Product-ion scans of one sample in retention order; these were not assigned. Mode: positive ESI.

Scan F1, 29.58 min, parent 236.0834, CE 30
57.1375 3% | 62.0057 4% | 83.8500 4% | 88.0896 4% | 99.8163 5% | 213.3687 5% | 236.0827 100%

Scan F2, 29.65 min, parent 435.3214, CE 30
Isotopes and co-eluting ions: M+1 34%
92.0094 92% | 98.0078 79% | 107.9917 79% | 118.0130 77% | 120.9723 76% | 138.9610 68% | 155.1313 81% | 295.6788 83% | 381.2982 100% | 382.3468 90%

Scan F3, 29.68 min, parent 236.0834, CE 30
97.0792 4% | 158.1834 5% | 163.1273 4% | 174.1212 4% | 236.0824 100%

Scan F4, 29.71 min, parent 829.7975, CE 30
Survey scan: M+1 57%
69.0702 35% | 71.0854 40% | 81.0699 71% | 83.0855 38% | 92.0067 51% | 92.0131 52% | 95.0856 64% | 97.1007 42% | 102.1277 31% | 109.1014 31% | 121.1010 66% | 318.3046 33% | 500.6923 36% | 549.4847 60% | 556.5330 86% | 558.5480 100% | 624.2778 35%

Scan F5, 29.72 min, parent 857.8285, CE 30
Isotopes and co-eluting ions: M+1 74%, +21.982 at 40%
92.0087 100% | 141.8963 24% | 198.9263 22% | 354.8833 28% | 467.1242 24%

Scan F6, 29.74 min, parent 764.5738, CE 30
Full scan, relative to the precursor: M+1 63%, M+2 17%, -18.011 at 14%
58.9868 4% | 92.0777 5% | 102.1275 100% | 157.0916 6% | 303.8833 5% | 313.9858 5% | 624.2045 6% | 633.3816 6% | 636.5560 6%

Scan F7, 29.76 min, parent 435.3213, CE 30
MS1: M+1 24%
92.0087 89% | 136.0335 85% | 152.9113 100% | 270.0821 91%

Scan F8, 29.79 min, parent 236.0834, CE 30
52.7819 4% | 60.4203 4% | 63.9479 4% | 81.2592 5% | 214.2909 5% | 217.3676 5% | 236.0823 100%

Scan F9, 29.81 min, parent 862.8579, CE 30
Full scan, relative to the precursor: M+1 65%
89.0794 8% | 245.3110 7% | 283.2618 57% | 311.2935 100% | 578.5838 23% | 589.9625 9% | 606.6107 14% | 758.3360 9% | 862.8578 39%

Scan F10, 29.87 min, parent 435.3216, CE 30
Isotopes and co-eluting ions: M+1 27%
111.0883 78% | 120.1273 76% | 149.0224 100% | 157.8164 85% | 243.2072 81%

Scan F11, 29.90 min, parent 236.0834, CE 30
58.9326 4% | 92.0094 6% | 101.8892 4% | 215.0947 5% | 236.0826 100%

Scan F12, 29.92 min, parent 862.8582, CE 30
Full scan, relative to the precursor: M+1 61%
63.9518 3% | 88.0752 4% | 92.0095 7% | 269.2148 4% | 281.7723 4% | 283.2623 92% | 311.2933 100% | 340.3570 5% | 363.1333 4% | 375.9037 4% | 578.5839 22% | 606.6125 18% | 827.5414 4% | 862.8543 45%

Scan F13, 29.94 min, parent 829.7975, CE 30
75.8991 46% | 86.8672 61% | 127.0811 60% | 163.9727 59% | 164.1332 57% | 171.8270 55% | 362.1096 61% | 511.9106 100% | 517.4994 84% | 549.4849 77%

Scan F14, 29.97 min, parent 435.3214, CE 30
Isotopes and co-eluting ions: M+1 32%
51.0736 61% | 107.5981 100% | 136.2711 78% | 230.6185 89% | 282.3823 87% | 282.6490 94% | 294.4072 90% | 419.8882 95% | 433.2483 93%

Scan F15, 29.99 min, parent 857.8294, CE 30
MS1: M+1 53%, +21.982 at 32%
92.0122 100% | 95.0861 41% | 97.1017 41% | 98.9834 49% | 141.8444 41% | 447.9136 53% | 512.8134 51% | 817.2775 50%

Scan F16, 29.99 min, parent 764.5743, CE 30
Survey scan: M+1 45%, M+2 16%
58.6667 4% | 66.4325 5% | 88.1522 5% | 92.0078 5% | 102.1274 100% | 143.5424 5% | 191.1321 6% | 296.4040 6% | 355.4495 6%

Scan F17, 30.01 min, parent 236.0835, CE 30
50.1117 3% | 58.4775 4% | 60.5157 4% | 61.5300 4% | 68.5959 4% | 69.7949 5% | 71.3927 4% | 73.4425 4% | 102.4499 5% | 105.8097 5% | 138.3848 4% | 143.9313 5% | 236.0823 100%

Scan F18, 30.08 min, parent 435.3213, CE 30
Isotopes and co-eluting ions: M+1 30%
59.0087 87% | 62.5106 92% | 68.5754 76% | 70.9127 79% | 83.5203 87% | 366.5085 100%

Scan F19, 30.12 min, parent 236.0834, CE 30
68.9705 4% | 83.9546 4% | 156.0036 5% | 203.9830 4% | 227.0654 4% | 236.0823 100%

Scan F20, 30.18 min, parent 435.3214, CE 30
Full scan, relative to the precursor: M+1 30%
92.0093 98% | 94.9917 72% | 392.0704 100% | 421.6734 82%

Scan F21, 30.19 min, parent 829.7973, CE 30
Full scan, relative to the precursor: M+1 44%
70.9752 84% | 81.0905 73% | 92.0090 67% | 102.9278 75% | 107.0074 68% | 509.3413 88% | 556.5257 100%

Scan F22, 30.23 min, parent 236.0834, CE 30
66.3271 4% | 66.6580 4% | 86.5090 4% | 208.9175 5% | 214.3056 5% | 220.9921 5% | 236.0836 100%

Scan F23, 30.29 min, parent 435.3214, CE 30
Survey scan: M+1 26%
92.0086 100% | 149.0233 95% | 204.1294 76% | 276.7076 77% | 336.7359 80% | 352.2383 71% | 420.2696 84%

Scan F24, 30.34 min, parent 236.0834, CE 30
92.0082 5% | 179.2152 4% | 215.0425 5% | 236.0823 100%

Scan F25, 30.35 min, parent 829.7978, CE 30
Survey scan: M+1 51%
92.0108 100% | 342.7570 35% | 556.5262 38% | 705.2997 37%

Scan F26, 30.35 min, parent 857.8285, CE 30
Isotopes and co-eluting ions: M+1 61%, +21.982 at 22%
67.0542 48% | 71.0852 100% | 81.0698 97% | 83.0849 90% | 92.0091 62% | 95.0856 82% | 97.1009 58% | 266.9561 60% | 266.9904 62% | 346.1312 58% | 577.5101 74% | 584.5613 100%

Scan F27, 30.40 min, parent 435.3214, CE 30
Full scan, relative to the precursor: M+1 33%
60.9919 70% | 94.8733 86% | 258.2530 82% | 303.9584 90% | 406.1876 100%

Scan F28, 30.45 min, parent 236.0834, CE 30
55.8977 4% | 87.9653 4% | 91.9620 4% | 92.0082 19% | 109.8789 4% | 236.0822 100%

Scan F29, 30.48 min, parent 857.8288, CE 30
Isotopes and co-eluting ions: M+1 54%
87.9253 50% | 88.9794 38% | 92.0058 74% | 92.0120 100% | 95.0848 40% | 107.9705 44% | 182.1917 41% | 314.0132 41% | 523.8162 46% | 528.3694 61% | 551.5681 44%

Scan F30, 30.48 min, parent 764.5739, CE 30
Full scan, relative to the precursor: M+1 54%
102.1275 100% | 129.9740 6% | 388.4475 6% | 466.1785 6% | 735.1179 6%

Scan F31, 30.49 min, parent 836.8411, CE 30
92.0112 88% | 133.8419 83% | 230.0314 81% | 272.0787 92% | 497.2946 100% | 622.5640 100% | 693.0816 92%

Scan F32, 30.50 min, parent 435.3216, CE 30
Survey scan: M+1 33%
56.9037 79% | 77.8795 98% | 82.8843 77% | 89.0595 83% | 342.9469 100% | 365.9290 99%

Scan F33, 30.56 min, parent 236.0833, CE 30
64.9759 4% | 92.0102 5% | 93.9618 5% | 160.0899 5% | 193.0500 5% | 236.0824 100%

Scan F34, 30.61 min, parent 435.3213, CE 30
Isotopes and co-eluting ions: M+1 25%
50.0342 66% | 83.0861 73% | 89.0597 77% | 92.0094 100% | 99.1028 96% | 102.9809 91% | 415.3171 94%

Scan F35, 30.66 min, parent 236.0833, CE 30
55.4995 4% | 57.2409 3% | 57.7653 4% | 62.3308 4% | 86.6418 5% | 98.0374 5% | 110.7565 4% | 111.3229 4% | 143.7238 5% | 157.6638 6% | 214.9559 5% | 236.0825 100%

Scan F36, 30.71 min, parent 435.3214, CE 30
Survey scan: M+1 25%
54.3595 59% | 79.4415 64% | 92.0107 100% | 109.2880 69% | 109.8734 73% | 114.5204 59% | 156.0043 76% | 241.6094 69% | 355.6335 75%

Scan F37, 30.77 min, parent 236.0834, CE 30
50.6117 3% | 60.2324 4% | 76.6217 4% | 78.6353 4% | 79.7937 4% | 200.4525 4% | 236.0822 100%

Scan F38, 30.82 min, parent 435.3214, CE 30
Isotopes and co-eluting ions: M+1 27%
136.0736 77% | 142.8752 90% | 162.0434 100% | 174.0564 86% | 396.0581 79%

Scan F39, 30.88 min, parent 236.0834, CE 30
62.9079 3% | 65.9451 3% | 108.0626 4% | 109.1084 4% | 182.1470 5% | 236.0823 100%

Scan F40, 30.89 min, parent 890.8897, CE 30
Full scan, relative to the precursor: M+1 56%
80.0070 7% | 92.0091 10% | 187.1632 6% | 245.0921 7% | 271.3026 7% | 311.2937 100% | 338.7755 7% | 371.1427 8% | 494.5518 8% | 606.6196 20%

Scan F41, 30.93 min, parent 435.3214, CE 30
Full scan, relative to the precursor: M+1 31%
71.0855 89% | 72.0800 82% | 102.8667 78% | 119.0461 91% | 126.1070 88% | 355.4066 100%

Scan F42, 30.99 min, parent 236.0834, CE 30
59.7556 4% | 63.9140 4% | 64.2632 4% | 65.2008 4% | 71.5938 4% | 126.2455 4% | 148.8610 4% | 157.7808 5% | 167.2797 5% | 236.0824 100%

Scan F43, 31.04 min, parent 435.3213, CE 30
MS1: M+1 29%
51.7852 67% | 75.7038 80% | 97.9330 83% | 154.1742 100% | 265.7854 87%

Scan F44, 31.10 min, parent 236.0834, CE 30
52.9724 4% | 59.0052 4% | 81.0234 5% | 81.0574 4% | 149.9170 5% | 236.0824 100%

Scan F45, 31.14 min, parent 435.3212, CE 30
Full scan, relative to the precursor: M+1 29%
88.1117 66% | 92.0090 100% | 202.7595 60% | 220.9425 59% | 246.9365 58% | 404.1133 69%

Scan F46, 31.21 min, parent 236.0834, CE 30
92.0088 6% | 114.8478 5% | 133.0112 4% | 144.8396 4% | 199.1417 4% | 236.0824 100%

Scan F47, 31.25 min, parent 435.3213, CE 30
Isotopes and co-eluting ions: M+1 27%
50.3791 71% | 52.9536 92% | 58.5667 78% | 66.4430 79% | 66.6000 100% | 77.4630 77% | 87.3415 93% | 96.3459 92% | 110.7750 94% | 144.8647 93% | 177.3703 92%

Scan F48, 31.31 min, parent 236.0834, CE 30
50.8774 3% | 90.9792 4% | 95.6426 4% | 109.3413 3% | 111.5137 4% | 144.8463 4% | 236.0826 100%

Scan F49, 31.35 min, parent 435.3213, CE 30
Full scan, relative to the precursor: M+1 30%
57.0337 68% | 90.0764 77% | 103.0093 98% | 174.0288 100% | 231.2167 84% | 391.6549 94%

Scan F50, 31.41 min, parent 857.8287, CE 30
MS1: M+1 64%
92.0115 100% | 95.0853 31% | 96.9257 28% | 473.0562 32% | 577.5173 69% | 584.5562 49%

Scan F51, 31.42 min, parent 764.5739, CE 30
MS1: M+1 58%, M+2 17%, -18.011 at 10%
91.0499 6% | 92.0115 14% | 102.1274 100% | 132.8983 6% | 144.9041 8% | 484.9404 6%

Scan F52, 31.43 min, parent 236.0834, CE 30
53.7235 3% | 59.2475 3% | 62.3859 3% | 86.1942 4% | 92.0107 5% | 92.4683 4% | 105.0216 3% | 110.5598 4% | 124.7271 3% | 141.7842 4% | 236.0822 100%

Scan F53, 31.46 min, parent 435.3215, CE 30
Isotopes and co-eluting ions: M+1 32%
50.4008 80% | 60.2151 77% | 84.0312 81% | 91.2710 77% | 95.3162 86% | 120.7645 85% | 227.8631 99% | 248.7371 100%

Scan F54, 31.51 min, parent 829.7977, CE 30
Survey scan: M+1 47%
64.9720 55% | 92.0067 66% | 95.0860 69% | 140.1384 56% | 311.9769 69% | 344.8344 68% | 442.6529 64% | 549.4888 100% | 556.5363 88% | 558.5472 79% | 571.5540 64% | 753.1264 73%

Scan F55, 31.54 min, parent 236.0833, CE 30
60.9735 4% | 92.0078 6% | 213.8791 5% | 236.0822 100%

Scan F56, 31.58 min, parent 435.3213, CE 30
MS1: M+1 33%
92.0095 100% | 105.9137 70% | 126.0902 74% | 144.9039 74% | 354.3798 91%

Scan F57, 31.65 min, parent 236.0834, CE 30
57.0351 3% | 113.8941 4% | 115.9606 4% | 165.0109 4% | 203.1737 4% | 236.0829 100%

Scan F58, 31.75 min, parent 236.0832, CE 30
69.8942 3% | 100.9735 3% | 194.8204 4% | 199.1097 3% | 236.0825 100%

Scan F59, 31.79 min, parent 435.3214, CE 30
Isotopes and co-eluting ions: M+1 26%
101.9008 94% | 102.9953 84% | 132.9767 92% | 174.0718 100% | 217.0426 99%

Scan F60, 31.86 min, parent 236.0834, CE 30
50.9971 3% | 82.0273 4% | 92.0080 4% | 92.0125 4% | 102.0695 3% | 236.0829 100%

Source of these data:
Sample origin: Mus musculus
Mass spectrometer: Thermo Q Exactive Orbitrap
Treatment: iso-FA 16:0[D7] tracer
Strain: 3T3-L1
Cobalamin: 500 nM
Genotype: Bckdha knockout
Time: 96 h
Material: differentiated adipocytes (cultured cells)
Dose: 100 uM
Study: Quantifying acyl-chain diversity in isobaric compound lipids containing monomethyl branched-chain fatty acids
